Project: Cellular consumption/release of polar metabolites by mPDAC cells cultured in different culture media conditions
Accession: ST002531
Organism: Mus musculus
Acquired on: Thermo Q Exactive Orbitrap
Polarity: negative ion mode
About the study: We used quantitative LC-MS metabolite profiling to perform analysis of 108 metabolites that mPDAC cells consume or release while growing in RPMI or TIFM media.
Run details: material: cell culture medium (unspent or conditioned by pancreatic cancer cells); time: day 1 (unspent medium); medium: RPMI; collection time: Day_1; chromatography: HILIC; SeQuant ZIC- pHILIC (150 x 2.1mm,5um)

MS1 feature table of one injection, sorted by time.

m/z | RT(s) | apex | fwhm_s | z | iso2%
417.191 | 587 | 6.8e4 | 19 | - | -
145.040 | 587 | 6.1e4 | 9 | - | -
87.046 | 587 | 6.1e4 | 16 | - | -
336.164 | 587 | 5.5e4 | 9 | - | -
130.088 | 587 | 5.5e4 | 21 | - | -
586.762 | 587 | 5.3e4 | 7 | - | -
99.046 | 587 | 5.2e4 | 28 | - | -
294.400 | 587 | 4.2e4 | 16 | - | -
104.420 | 587 | 3.5e4 | 5 | - | -
138.001 | 587 | 3.5e4 | 9 | - | -
87.592 | 587 | 3.4e4 | 7 | - | -
86.409 | 587 | 3.3e4 | 34 | - | -
98.940 | 587 | 2.8e4 | 22 | - | -
119.946 | 587 | 2.8e4 | 15 | - | -
145.068 | 588 | 2.0e5 | 15 | - | -
318.132 | 588 | 1.3e5 | 9 | - | -
335.097 | 588 | 1.0e5 | 8 | - | -
109.042 | 588 | 6.9e4 | 15 | - | -
403.105 | 588 | 6.7e4 | 7 | - | -
77.015 | 588 | 6.2e4 | 18 | - | -
423.933 | 588 | 5.5e4 | 39 | - | -
829.245 | 588 | 4.4e4 | 11 | - | -
248.417 | 588 | 4.1e4 | 9 | - | -
91.041 | 588 | 4.0e4 | 26 | - | -
271.419 | 588 | 3.9e4 | 8 | - | -
74.225 | 588 | 3.9e4 | 15 | - | -
115.951 | 588 | 3.4e4 | 12 | - | -
94.773 | 588 | 3.3e4 | 42 | - | -
90.031 | 588 | 3.1e4 | 28 | - | -
436.946 | 588 | 3.1e4 | 18 | - | -
138.042 | 588 | 2.9e4 | 7 | - | -
155.718 | 588 | 2.7e4 | 13 | - | -
683.180 | 589 | 1.5e5 | 13 | - | -
481.167 | 589 | 1.3e5 | 8 | - | -
229.046 | 589 | 8.6e4 | 16 | - | -
122.065 | 589 | 8.1e4 | 13 | - | -
523.374 | 589 | 6.9e4 | 11 | - | -
181.040 | 589 | 5.7e4 | 11 | - | -
88.799 | 589 | 4.3e4 | 29 | - | -
175.062 | 589 | 3.5e4 | 28 | - | -
109.794 | 589 | 3.1e4 | 20 | - | -
74.531 | 589 | 3.0e4 | 14 | - | -
73.602 | 589 | 2.8e4 | 22 | - | -
80.141 | 589 | 2.7e4 | 27 | - | -
82.274 | 589 | 2.0e4 | 11 | - | -
495.127 | 591 | 7.8e4 | 9 | - | -
119.018 | 591 | 5.0e4 | 11 | - | -
152.084 | 591 | 5.0e4 | 9 | - | -
753.664 | 591 | 4.9e4 | 15 | - | -
177.042 | 591 | 4.9e4 | 36 | - | -
289.066 | 591 | 4.1e4 | 13 | - | -
245.160 | 591 | 4.0e4 | 44 | - | -
136.864 | 591 | 3.9e4 | 16 | - | -
486.184 | 591 | 3.8e4 | 8 | - | -
384.521 | 591 | 3.8e4 | 6 | - | -
105.986 | 591 | 3.0e4 | 16 | - | -
341.002 | 591 | 3.0e4 | 11 | - | -
152.924 | 591 | 2.3e4 | 22 | - | -
93.443 | 591 | 2.2e4 | 11 | - | -
149.076 | 592 | 2.1e5 | 12 | - | -
132.069 | 592 | 1.5e5 | 12 | - | -
127.007 | 592 | 1.1e5 | 5 | - | -
296.150 | 592 | 1.1e5 | 9 | - | -
463.116 | 592 | 9.2e4 | 11 | - | -
424.086 | 592 | 7.7e4 | 6 | - | -
127.004 | 592 | 7.4e4 | 16 | - | -
195.052 | 592 | 6.2e4 | 18 | - | -
151.077 | 592 | 5.2e4 | 8 | - | -
340.994 | 592 | 4.5e4 | 18 | - | -
464.177 | 592 | 4.4e4 | 8 | - | -
184.705 | 592 | 3.8e4 | 40 | - | -
85.201 | 592 | 3.5e4 | 15 | - | -
555.108 | 592 | 3.4e4 | 11 | - | -
96.132 | 592 | 2.2e4 | 11 | - | -
145.047 | 593 | 1.9e5 | 7 | - | -
145.080 | 593 | 1.6e5 | 6 | - | -
145.077 | 593 | 1.1e5 | 8 | - | -
121.030 | 593 | 9.7e4 | 12 | - | -
126.015 | 593 | 6.6e4 | 15 | - | -
94.972 | 593 | 6.3e4 | 14 | - | -
300.081 | 593 | 4.9e4 | 13 | - | -
145.109 | 593 | 4.1e4 | 7 | - | -
112.041 | 593 | 3.8e4 | 46 | - | -
304.073 | 593 | 3.4e4 | 19 | - | -
145.016 | 593 | 3.2e4 | 11 | - | -
127.016 | 594 | 1.4e5 | 15 | - | -
79.958 | 594 | 1.3e5 | 8 | - | -
309.072 | 594 | 8.0e4 | 19 | - | -
129.039 | 594 | 7.6e4 | 15 | - | -
320.556 | 594 | 2.9e4 | 9 | - | -
127.062 | 595 | 1.2e5 | 15 | - | -
131.041 | 595 | 5.1e4 | 9 | - | -
167.255 | 595 | 4.9e4 | 11 | - | -
74.212 | 595 | 3.4e4 | 8 | - | -
586.758 | 595 | 2.8e4 | 11 | - | -
115.980 | 595 | 2.7e4 | 14 | - | -
117.436 | 595 | 2.1e4 | 8 | - | -
126.009 | 596 | 2.1e5 | 14 | - | -
178.073 | 596 | 1.7e5 | 24 | - | -
293.101 | 596 | 1.3e5 | 14 | - | -
277.117 | 596 | 1.1e5 | 13 | - | -
445.066 | 596 | 7.5e4 | 12 | - | -
201.073 | 596 | 5.0e4 | 14 | - | -
668.598 | 596 | 3.9e4 | 7 | - | -
138.029 | 596 | 3.3e4 | 9 | - | -
209.125 | 596 | 3.2e4 | 12 | - | -
138.037 | 596 | 2.9e4 | 8 | - | -
275.078 | 596 | 2.8e4 | 8 | - | -
127.898 | 596 | 2.5e4 | 25 | - | -
427.015 | 598 | 1.0e5 | 12 | - | -
394.109 | 598 | 9.0e4 | 12 | - | -
278.099 | 598 | 7.9e4 | 12 | - | -
132.044 | 598 | 7.1e4 | 14 | - | -
511.069 | 598 | 6.8e4 | 8 | - | -
98.025 | 598 | 5.9e4 | 16 | - | -
257.027 | 598 | 5.7e4 | 12 | - | -
555.034 | 598 | 4.9e4 | 9 | - | -
421.120 | 598 | 3.9e4 | 11 | - | -
261.019 | 598 | 3.6e4 | 8 | - | -
112.132 | 598 | 3.0e4 | 7 | - | -
301.904 | 598 | 2.6e4 | 19 | - | -
106.492 | 598 | 2.6e4 | 8 | - | -
489.029 | 598 | 2.4e4 | 8 | - | -
114.020 | 599 | 2.0e5 | 14 | - | -
167.005 | 599 | 8.2e4 | 17 | - | -
533.051 | 599 | 7.0e4 | 11 | - | -
405.033 | 599 | 6.0e4 | 11 | - | -
159.561 | 599 | 5.2e4 | 18 | - | -
865.175 | 599 | 4.5e4 | 14 | - | -
385.055 | 599 | 4.2e4 | 19 | - | -
180.118 | 599 | 4.0e4 | 11 | - | -
85.241 | 599 | 3.0e4 | 9 | - | -
464.205 | 599 | 2.9e4 | 12 | - | -
111.021 | 599 | 2.6e4 | 23 | - | -
86.025 | 599 | 2.6e4 | 53 | - | -
89.027 | 599 | 2.2e4 | 11 | - | -
127.008 | 600 | 2.1e5 | 9 | - | -
79.958 | 600 | 1.6e5 | 6 | - | -
315.125 | 600 | 7.4e4 | 13 | - | -
126.999 | 600 | 6.1e4 | 9 | - | -
210.995 | 600 | 5.1e4 | 8 | - | -
317.132 | 600 | 4.5e4 | 14 | - | -
577.016 | 600 | 4.1e4 | 8 | - | -
449.101 | 600 | 4.0e4 | 7 | - | -
117.050 | 600 | 3.6e4 | 13 | - | -
335.069 | 600 | 2.9e4 | 9 | - | -
317.046 | 600 | 2.5e4 | 12 | - | -
188.474 | 600 | 2.5e4 | 7 | - | -
83.114 | 600 | 2.3e4 | 6 | - | -
254.028 | 600 | 2.1e4 | 6 | - | -
259.066 | 601 | 1.4e5 | 9 | - | -
313.097 | 601 | 9.0e4 | 20 | - | -
176.058 | 601 | 5.2e4 | 21 | - | -
160.063 | 601 | 4.9e4 | 51 | - | -
263.101 | 601 | 4.2e4 | 12 | - | -
143.072 | 601 | 2.8e4 | 20 | - | -
298.117 | 601 | 2.3e4 | 11 | - | -
350.356 | 601 | 2.3e4 | 7 | - | -
306.073 | 602 | 4.8e4 | 13 | - | -
242.963 | 602 | 4.0e4 | 14 | - | -
431.050 | 602 | 3.7e4 | 8 | - | -
323.100 | 602 | 2.9e4 | 9 | - | -
178.468 | 602 | 2.0e4 | 5 | - | -
138.020 | 602 | 1.9e4 | 20 | - | -
123.990 | 602 | 1.9e4 | 19 | - | -
281.048 | 604 | 1.1e5 | 14 | - | -
341.111 | 604 | 6.7e4 | 13 | - | -
285.084 | 604 | 3.7e4 | 7 | - | -
275.120 | 604 | 3.3e4 | 11 | - | -
131.032 | 604 | 3.0e4 | 13 | - | -
159.494 | 604 | 2.9e4 | 17 | - | -
187.043 | 604 | 2.4e4 | 21 | - | -
127.021 | 604 | 2.4e4 | 8 | - | -
469.731 | 604 | 2.0e4 | 7 | - | -
185.219 | 604 | 1.9e4 | 7 | - | -
97.583 | 604 | 1.9e4 | 5 | - | -
153.029 | 605 | 7.0e4 | 14 | - | -
469.130 | 605 | 4.4e4 | 12 | - | -
375.146 | 605 | 2.8e4 | 10 | - | -
404.953 | 605 | 2.6e4 | 11 | - | -
139.977 | 605 | 1.9e4 | 18 | - | -
82.030 | 606 | 1.7e5 | 47 | - | -
301.978 | 606 | 1.3e5 | 15 | 1 | -
145.052 | 606 | 1.0e5 | 24 | - | -
258.984 | 606 | 7.4e4 | 18 | - | -
159.031 | 606 | 6.2e4 | 39 | - | -
150.088 | 606 | 6.2e4 | 11 | - | -
197.086 | 606 | 5.6e4 | 12 | - | -
163.036 | 606 | 3.7e4 | 14 | - | -
321.081 | 606 | 2.5e4 | 8 | - | -
131.036 | 607 | 1.9e5 | 31 | - | -
135.972 | 607 | 1.4e5 | 278 | - | -
116.929 | 607 | 1.3e5 | 19 | - | -
188.058 | 607 | 7.1e4 | 15 | - | -
177.071 | 607 | 5.6e4 | 13 | - | -
306.013 | 607 | 4.6e4 | 8 | - | -
369.048 | 607 | 4.5e4 | 10 | - | -
382.991 | 607 | 4.2e4 | 12 | - | -
184.063 | 607 | 3.5e4 | 43 | - | -
307.010 | 607 | 3.5e4 | 19 | - | -
